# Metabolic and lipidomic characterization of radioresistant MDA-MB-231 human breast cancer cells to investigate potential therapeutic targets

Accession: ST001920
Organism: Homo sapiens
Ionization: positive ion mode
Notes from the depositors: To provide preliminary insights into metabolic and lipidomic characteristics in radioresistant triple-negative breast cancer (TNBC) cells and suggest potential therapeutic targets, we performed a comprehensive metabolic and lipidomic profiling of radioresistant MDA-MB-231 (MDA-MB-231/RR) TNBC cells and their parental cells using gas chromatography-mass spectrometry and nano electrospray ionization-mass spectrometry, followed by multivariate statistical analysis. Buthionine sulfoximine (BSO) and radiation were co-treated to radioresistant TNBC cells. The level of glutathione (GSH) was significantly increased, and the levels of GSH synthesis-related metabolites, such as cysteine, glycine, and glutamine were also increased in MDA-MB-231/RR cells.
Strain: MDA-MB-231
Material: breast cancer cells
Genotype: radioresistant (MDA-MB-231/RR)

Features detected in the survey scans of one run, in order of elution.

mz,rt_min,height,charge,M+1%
622.8,0.41,2.7e4,-,-
831.8,0.41,2.5e4,-,-
836.1,0.41,2.5e4,1,48
752.4,0.41,2.4e4,-,-
721.7,0.41,2.1e4,-,-
632.9,0.41,2.0e4,-,-
591.2,0.41,2.4e4,-,-
1041.7,0.41,2.3e4,-,-
810.3,0.41,2.3e4,-,-
986.1,0.41,2.2e4,-,-
780.6,0.41,2.1e4,-,-
616.8,0.41,2.1e4,-,-
507.3,0.41,3.5e4,-,-
833.0,0.41,3.4e4,-,-
774.4,0.41,2.0e4,-,-
720.6,0.41,4.2e4,-,-
687.5,0.41,3.1e4,-,-
703.3,0.41,2.9e4,-,-
792.0,0.41,2.4e4,1,80
777.2,0.41,2.3e4,-,-
550.8,0.41,2.2e4,-,-
773.3,0.41,2.0e4,-,-
816.5,0.41,3.4e4,-,-
746.5,0.41,3.4e4,-,-
985.4,0.41,3.1e4,-,-
612.8,0.41,3.0e4,-,-
590.9,0.41,2.9e4,-,-
607.4,0.41,2.9e4,-,-
1168.5,0.41,2.5e4,-,-
564.2,0.41,2.1e4,-,-
768.7,0.41,2.1e4,-,-
705.3,0.41,2.0e4,-,-
809.6,0.42,2.2e4,-,-
823.5,0.42,2.1e4,-,-
685.2,0.42,2.8e4,-,-
792.4,0.42,2.6e4,-,-
831.7,0.42,2.3e4,-,-
641.0,0.42,2.2e4,-,-
630.8,0.42,2.0e4,-,-
816.9,0.42,4.1e4,-,-
895.8,0.42,4.0e4,-,-
734.5,0.42,3.7e4,1,47
774.8,0.42,2.8e4,-,-
624.8,0.42,2.7e4,-,-
686.9,0.42,2.6e4,-,-
848.7,0.42,2.4e4,-,-
748.4,0.42,2.3e4,-,-
686.6,0.42,2.1e4,-,-
578.9,0.42,4.2e4,-,-
746.6,0.42,3.1e4,-,-
827.7,0.42,2.2e4,-,-
628.2,0.42,2.2e4,-,-
986.7,0.42,2.1e4,-,-
671.4,0.42,2.0e4,-,-
1053.6,0.43,2.3e4,-,-
835.8,0.43,2.2e4,-,-
627.4,0.43,2.0e4,-,-
1036.7,0.43,2.0e4,-,-
820.1,0.43,4.0e4,-,-
504.6,0.43,3.0e4,-,-
797.8,0.43,2.8e4,-,-
1034.5,0.43,2.7e4,-,-
762.4,0.43,2.7e4,-,-
617.1,0.43,2.5e4,-,-
625.8,0.43,2.5e4,-,-
1169.4,0.43,2.5e4,-,-
774.3,0.43,2.4e4,-,-
1041.4,0.43,2.1e4,-,-
983.3,0.43,2.1e4,-,-
576.9,0.43,3.7e4,-,-
826.1,0.43,2.6e4,-,-
706.4,0.43,2.6e4,-,-
783.6,0.43,2.4e4,-,-
824.1,0.43,2.1e4,-,-
810.0,0.43,2.1e4,-,-
532.2,0.43,4.1e4,-,-
627.1,0.43,2.8e4,-,-
805.8,0.43,2.2e4,-,-
599.0,0.43,2.1e4,-,-
922.2,0.43,2.0e4,-,-
670.8,0.43,2.0e4,-,-
746.8,0.43,2.0e4,-,-
626.9,0.43,3.2e4,-,-
897.0,0.43,2.8e4,-,-
703.5,0.43,2.7e4,-,-
834.3,0.43,2.5e4,-,-
897.5,0.43,2.3e4,-,-
579.9,0.43,2.1e4,-,-
772.5,0.43,2.1e4,-,-
831.5,0.43,2.0e4,-,-
1088.7,0.43,2.0e4,-,-
808.5,0.44,3.1e4,-,-
595.7,0.44,3.0e4,-,-
809.8,0.44,2.9e4,-,-
789.8,0.44,3.0e4,-,-
1042.3,0.44,2.0e4,1,79
550.4,0.44,2.0e4,-,-
769.4,0.44,2.0e4,-,-
785.2,0.44,3.6e4,-,-
782.7,0.44,3.1e4,-,-
